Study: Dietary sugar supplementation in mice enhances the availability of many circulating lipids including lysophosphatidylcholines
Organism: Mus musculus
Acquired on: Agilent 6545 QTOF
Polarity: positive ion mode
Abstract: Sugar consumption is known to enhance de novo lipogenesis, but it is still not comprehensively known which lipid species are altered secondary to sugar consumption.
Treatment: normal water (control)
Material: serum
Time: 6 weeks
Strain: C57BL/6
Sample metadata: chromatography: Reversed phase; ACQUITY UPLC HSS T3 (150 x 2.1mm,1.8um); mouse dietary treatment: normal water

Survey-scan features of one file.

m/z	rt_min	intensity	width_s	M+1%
793.6	21.10	3.3e3	13	-
806.6	21.13	3.6e3	15	61
727.6	21.24	1.9e3	8	-
658.6	21.28	2.3e3	6	-
766.7	21.33	2.4e3	6	51
703.6	21.33	2.2e3	7	42
647.5	21.37	3.5e4	5	40
832.2	21.49	7.7e3	4	77
834.2	21.49	5.0e3	5	48
859.3	21.49	2.0e3	5	-
860.3	21.49	1.9e3	5	79
672.6	21.59	2.6e3	2	-
672.6	21.62	4.0e3	2	52
650.6	21.64	2.3e3	6	50
993.7	21.72	3.0e3	5	69
988.7	21.73	3.0e3	5	76
919.7	21.90	2.8e3	6	59
914.7	21.91	3.3e3	5	63
1020.7	21.92	3.1e3	6	-
1014.8	21.93	5.9e3	5	74
1019.7	21.95	4.4e3	6	-
964.7	21.96	3.6e3	10	57
969.7	21.96	2.8e3	11	62
711.6	22.04	3.2e3	6	45
906.3	22.06	3.8e3	5	80
908.3	22.06	2.8e3	5	57
961.7	22.10	3.7e3	8	65
967.8	22.10	3.5e3	6	64
1040.8	22.10	3.4e3	2	-
945.7	22.11	3.9e4	6	59
1024.8	22.11	8.4e3	4	70
940.7	22.12	1.7e5	4	62
1010.8	22.12	3.0e4	5	64
1040.8	22.13	5.5e3	3	76
1016.8	22.15	2.3e3	5	99
990.8	22.15	1.3e4	5	65
1060.8	22.15	1.9e3	5	73
995.7	22.17	4.5e3	5	68
735.6	22.30	4.3e3	5	48
987.7	22.30	3.8e3	7	-
966.8	22.30	4.0e5	5	76
1036.8	22.30	6.1e4	4	69
971.7	22.30	5.1e4	6	63
679.6	22.30	2.2e3	5	45
1050.9	22.31	1.7e4	5	69
993.8	22.31	6.0e3	6	66
916.7	22.33	3.0e4	5	59
812.7	22.33	6.7e3	4	63
986.8	22.33	5.7e3	7	67
988.7	22.33	2.5e3	7	18
1042.8	22.33	2.0e3	4	79
1016.8	22.34	9.9e3	4	69
882.7	22.34	2.6e3	5	60
1000.8	22.34	2.1e3	6	74
921.7	22.35	4.6e3	8	-
774.7	22.35	3.7e3	6	50
890.7	22.39	2.2e3	9	62
922.7	22.39	2.9e3	8	29
997.7	22.46	2.5e4	5	69
1013.7	22.46	2.6e3	5	62
1062.9	22.47	2.6e4	4	73
1076.9	22.47	7.5e3	5	77
1019.8	22.47	3.4e3	8	59
992.8	22.48	2.3e5	5	67
942.8	22.51	3.1e5	5	64
1012.8	22.51	4.3e4	6	63
969.8	22.51	1.2e4	6	-
1026.9	22.51	1.1e4	6	72
968.8	22.51	1.0e4	5	-
750.7	22.51	9.2e3	6	49
764.7	22.51	3.7e3	7	50
893.7	22.54	3.0e3	3	-
947.7	22.55	2.9e4	7	60
1018.8	22.55	2.1e3	6	-
866.7	22.56	1.9e3	10	67
963.7	22.57	2.5e3	6	61
962.8	22.59	3.1e3	6	76
892.7	22.61	1.1e4	10	55
897.7	22.61	3.2e3	5	66
923.7	22.64	1.3e4	7	61
968.8	22.65	2.6e5	2	-
918.8	22.66	1.4e5	6	58
988.8	22.66	2.4e4	6	65
995.8	22.67	1.5e4	6	44
994.8	22.67	1.5e4	5	-
1002.9	22.67	6.8e3	7	74
1064.9	22.67	1.9e3	6	84
968.8	22.69	3.4e5	3	77
1038.9	22.70	4.9e4	6	69
989.7	22.70	2.4e3	9	73
973.7	22.71	3.3e4	7	60
1052.9	22.71	1.3e4	7	77
1020.8	22.79	2.7e3	5	77
1015.9	22.81	1.5e4	3	28
949.7	22.83	1.9e4	10	2
950.7	22.83	1.2e4	10	28
970.8	22.88	2.1e4	5	70
999.7	22.88	7.6e3	5	74
868.7	22.88	5.5e3	8	59
1078.9	22.88	3.0e3	5	80
944.8	22.88	2.1e5	8	61
994.8	22.88	1.1e5	4	67
1064.9	22.88	1.0e4	4	68
1040.9	22.88	3.2e3	6	63
1014.9	22.89	3.0e4	9	68
1028.9	22.89	8.3e3	9	70
991.9	22.98	1.4e4	2	40
978.9	22.99	5.6e3	2	74
899.7	23.00	9.4e3	5	54
894.8	23.02	1.3e5	4	54
964.8	23.02	2.3e4	5	62
978.9	23.02	6.5e3	3	63
997.8	23.04	6.6e3	6	41
970.8	23.05	1.3e5	5	65
1040.9	23.05	1.2e4	5	72
844.7	23.05	4.0e3	8	54
1054.9	23.05	3.5e3	5	85
975.7	23.06	7.3e3	6	-
980.9	23.07	2.0e3	2	-
976.7	23.08	5.0e3	6	-
967.9	23.09	6.6e3	2	-
875.7	23.09	3.0e3	11	57
901.7	23.11	6.0e3	4	56
896.8	23.12	7.8e4	5	55
871.8	23.12	1.8e4	9	-
966.9	23.12	1.6e4	5	57
940.8	23.12	8.4e3	9	63
980.9	23.12	4.7e3	3	68
954.8	23.12	2.7e3	6	62
908.8	23.12	2.0e3	3	-
920.8	23.15	3.7e5	5	72
990.9	23.15	6.6e4	5	63
870.8	23.15	3.6e4	9	-
925.7	23.15	2.1e4	6	58
1004.9	23.15	1.8e4	5	62
872.8	23.15	4.4e3	9	-
908.8	23.15	3.2e3	3	66
946.8	23.19	2.2e5	5	65
1016.9	23.19	2.6e4	5	67
1030.9	23.19	7.6e3	6	71
951.7	23.20	1.3e4	6	60
973.8	23.20	7.3e3	6	45
901.7	23.32	1.1e4	6	61
980.9	23.32	7.5e3	3	58
998.8	23.32	2.0e3	7	62
820.7	23.32	2.0e3	2	-
896.8	23.33	1.4e5	5	56
966.9	23.33	2.8e4	5	61
992.9	23.34	3.2e4	5	62
927.7	23.34	1.4e4	7	58
1006.9	23.34	9.0e3	6	67
922.8	23.35	1.9e5	6	64
934.8	23.35	2.0e3	7	73
820.7	23.37	3.4e3	2	47
851.7	23.37	2.5e3	4	56
916.8	23.38	7.9e3	9	58
846.8	23.39	2.6e4	5	52
820.7	23.39	2.8e3	2	-
877.7	23.42	2.1e4	6	53
872.8	23.43	5.0e5	5	64
942.9	23.43	1.2e5	5	64
956.9	23.43	3.2e4	5	58
928.8	23.44	1.8e3	6	63
930.8	23.45	2.6e3	7	-
898.8	23.46	2.0e5	5	61
968.9	23.46	3.6e4	5	55
982.9	23.46	9.7e3	5	62
829.7	23.46	2.3e3	5	66
903.7	23.47	6.7e3	7	55
910.8	23.47	2.5e3	6	-
931.8	23.47	1.9e3	9	49
922.8	23.48	2.0e5	5	62
992.9	23.48	2.7e4	4	63
1006.9	23.48	8.2e3	5	64
972.8	23.48	4.0e3	4	-
927.7	23.49	9.0e3	5	61
948.8	23.51	7.5e4	5	68
1032.9	23.51	3.1e3	6	70
1018.9	23.52	1.0e4	6	70
953.8	23.53	5.9e3	6	64
975.8	23.53	3.9e3	7	45
974.8	23.53	3.4e3	13	-
834.8	23.55	2.2e3	6	56
860.8	23.56	3.7e3	5	56
886.8	23.61	3.6e3	6	59
982.9	23.62	3.4e3	5	-
898.8	23.63	5.0e4	4	55
968.9	23.63	1.0e4	5	61
929.8	23.65	7.1e3	6	66
1008.9	23.65	3.8e3	6	69
924.8	23.66	6.4e4	6	56
994.9	23.66	1.2e4	6	61
951.8	23.66	5.8e3	8	42
932.9	23.67	2.7e3	2	51
1143.0	23.67	2.0e3	5	89
822.8	23.68	4.5e3	5	57
892.8	23.68	2.0e3	5	57
853.7	23.70	4.6e3	6	51
502.4	23.70	2.4e3	5	38
917.8	23.70	2.3e3	5	-
848.8	23.72	1.2e5	5	49
918.9	23.72	2.7e4	5	58
932.9	23.72	7.5e3	3	55
874.8	23.73	6.1e5	4	57
944.9	23.73	1.5e5	5	63
958.9	23.73	4.0e4	5	58
879.7	23.73	2.0e4	6	54
930.8	23.73	2.4e3	5	66
900.8	23.75	1.9e5	5	64
970.9	23.76	3.5e4	5	61
984.9	23.77	8.8e3	6	65
712.6	23.77	3.2e3	5	56
905.8	23.78	8.5e3	5	57
927.8	23.78	7.9e3	5	40
862.8	23.86	3.6e3	6	51
889.8	23.88	2.7e3	6	31
726.6	23.89	2.3e3	5	46
888.8	23.91	4.3e3	5	-
958.9	23.91	2.5e3	5	-
952.8	23.91	2.2e3	4	-
1010.9	23.94	2.1e3	5	61
688.6	23.95	5.0e5	5	53
693.6	23.95	2.9e4	4	46
996.9	23.95	4.9e3	3	66
952.8	23.95	2.1e3	4	90
931.8	23.95	1.9e3	5	56
671.6	23.95	3.9e3	5	55
876.8	23.96	4.6e4	1	-
926.8	23.96	1.3e4	5	60
894.9	23.98	5.4e3	5	58
855.7	23.98	2.2e3	4	61
908.8	23.98	2.0e3	6	57
881.8	23.99	8.0e3	4	62
934.9	23.99	5.7e3	3	71
850.8	24.00	4.4e4	4	51
824.8	24.00	8.9e3	5	50
920.9	24.00	2.0e4	5	58
717.6	24.00	8.5e3	1	-
876.8	24.01	2.2e5	5	57
946.9	24.01	9.8e4	5	61
960.9	24.01	2.7e4	4	60
907.8	24.02	3.1e3	5	54
902.8	24.03	7.9e4	5	58
986.9	24.03	8.7e3	6	63
972.9	24.04	3.2e4	5	60
928.8	24.04	6.5e3	7	76
193.2	24.04	1.9e3	6	-
998.9	24.05	2.9e3	7	68
369.4	24.05	7.2e5	6	26
161.1	24.05	1.1e4	6	16
243.2	24.05	4.0e3	6	22
259.2	24.05	2.2e3	7	29
229.2	24.05	1.9e3	7	-
714.6	24.06	2.0e6	6	52
697.6	24.06	9.8e3	6	54
175.1	24.06	5.8e3	7	16
741.6	24.06	3.0e3	8	52
215.2	24.06	2.9e3	6	20
203.2	24.06	2.3e3	6	18
189.2	24.06	2.0e3	7	-
257.2	24.07	3.4e3	6	19
247.2	24.08	2.1e3	7	-
719.6	24.09	4.4e4	8	43
381.4	24.10	2.0e3	8	34
702.6	24.12	6.9e3	5	50
864.8	24.13	2.0e3	4	63
664.6	24.16	6.7e4	3	40
669.6	24.16	2.9e3	3	48
890.8	24.17	2.5e3	5	57
695.6	24.18	2.0e4	3	-
383.4	24.18	6.0e3	6	28
728.6	24.19	1.3e4	5	53
176.2	24.22	2.0e3	6	-
673.6	24.23	4.1e4	5	45
243.2	24.23	9.0e3	6	18
203.2	24.23	4.6e3	6	-
219.2	24.23	4.4e3	6	16
233.2	24.23	3.5e3	6	25
305.2	24.23	3.4e3	6	24
273.3	24.23	3.1e3	6	-
151.1	24.23	2.7e3	2	-
179.2	24.23	2.6e3	6	-
261.3	24.23	2.1e3	6	25
690.6	24.24	2.7e6	5	53
369.4	24.24	1.8e6	6	26
161.1	24.24	2.1e4	6	15
1041.9	24.24	7.3e3	5	75
259.2	24.24	4.6e3	6	21
229.2	24.24	4.4e3	5	18
217.2	24.24	4.2e3	5	18
193.2	24.24	3.7e3	5	17
718.6	24.24	3.3e3	8	22
386.4	24.24	2.7e3	6	-
205.2	24.24	2.4e3	6	24
313.3	24.24	2.0e3	6	-
175.1	24.24	1.3e4	6	-
257.2	24.24	7.4e3	6	21
215.2	24.24	5.8e3	6	20
247.2	24.24	4.8e3	6	19
189.2	24.24	3.7e3	6	18
201.2	24.24	3.4e3	6	24
165.2	24.24	3.1e3	5	17
221.2	24.24	2.3e3	6	18
287.3	24.25	3.9e3	6	28
716.6	24.27	1.6e4	7	63
878.8	24.29	7.4e3	5	60
948.9	24.29	3.5e3	5	63
852.8	24.29	2.0e3	5	61
974.9	24.29	3.7e3	6	68
904.8	24.30	8.5e3	6	60
1368.2	24.30	2.6e3	10	103
696.6	24.31	7.8e3	6	-
930.9	24.31	3.3e3	6	66
742.7	24.34	6.8e3	4	61
397.4	24.35	2.2e3	5	39
709.6	24.38	3.6e3	2	52
704.6	24.39	7.4e4	4	45
383.4	24.39	4.6e4	3	24
672.6	24.39	3.3e3	4	-
666.6	24.40	9.7e5	2	-
675.6	24.41	2.3e3	4	42
640.6	24.42	4.5e3	4	39
243.2	24.43	5.5e3	6	-
649.6	24.43	5.1e3	6	-
229.2	24.43	3.1e3	6	-
273.3	24.43	2.0e3	6	-
193.2	24.43	2.0e3	6	-
205.2	24.43	1.8e3	6	-
259.2	24.43	3.3e3	7	-
247.2	24.43	2.9e3	6	21
219.2	24.43	2.5e3	6	18
287.3	24.43	2.5e3	6	-
233.2	24.43	2.5e3	6	-
201.2	24.43	2.2e3	7	-
175.1	24.44	8.6e3	6	15
257.2	24.44	4.6e3	6	25
666.6	24.45	1.6e6	5	47
369.4	24.45	1.1e6	6	28
1017.9	24.45	2.4e4	5	78
161.1	24.45	1.5e4	6	12
215.2	24.45	3.6e3	6	22
386.4	24.46	3.1e3	7	34
203.2	24.46	3.0e3	7	21
217.2	24.46	2.9e3	6	-
650.6	24.46	2.2e3	6	-
189.2	24.47	2.7e3	6	-
862.8	24.50	2.8e3	5	66
1320.2	24.51	4.1e3	10	104
692.6	24.53	7.2e4	5	45
671.6	24.53	6.9e3	7	44
888.8	24.53	2.1e3	6	66
932.9	24.53	2.0e3	6	57
906.9	24.53	2.0e3	4	60
397.4	24.54	1.3e4	4	30
697.6	24.54	2.6e3	5	52
718.7	24.55	2.3e4	4	47
938.9	24.56	1.9e3	4	71
680.6	24.63	4.1e4	4	42
383.4	24.63	3.1e4	5	25
685.6	24.63	2.3e3	5	47
934.9	24.72	1.8e3	4	67
916.9	24.73	3.0e3	5	71
864.8	24.73	2.0e3	5	59
694.7	24.73	9.9e3	4	49
397.4	24.73	8.2e3	4	29
960.9	24.74	2.5e3	5	65
890.9	24.75	3.7e3	5	61
1324.2	24.76	4.1e3	5	103
668.6	24.78	1.3e5	5	41
1020.0	24.78	1.2e4	5	72
369.4	24.79	3.3e5	7	23
161.1	24.79	4.1e3	7	16
175.1	24.81	2.4e3	6	21
1298.2	24.82	2.3e3	6	98
642.6	24.82	6.5e3	5	47
892.9	24.93	2.0e3	5	65
383.4	24.94	3.5e3	6	31
918.9	24.94	2.2e3	6	78
890.9	25.27	3.0e3	5	59
369.4	26.47	4.9e3	6	27
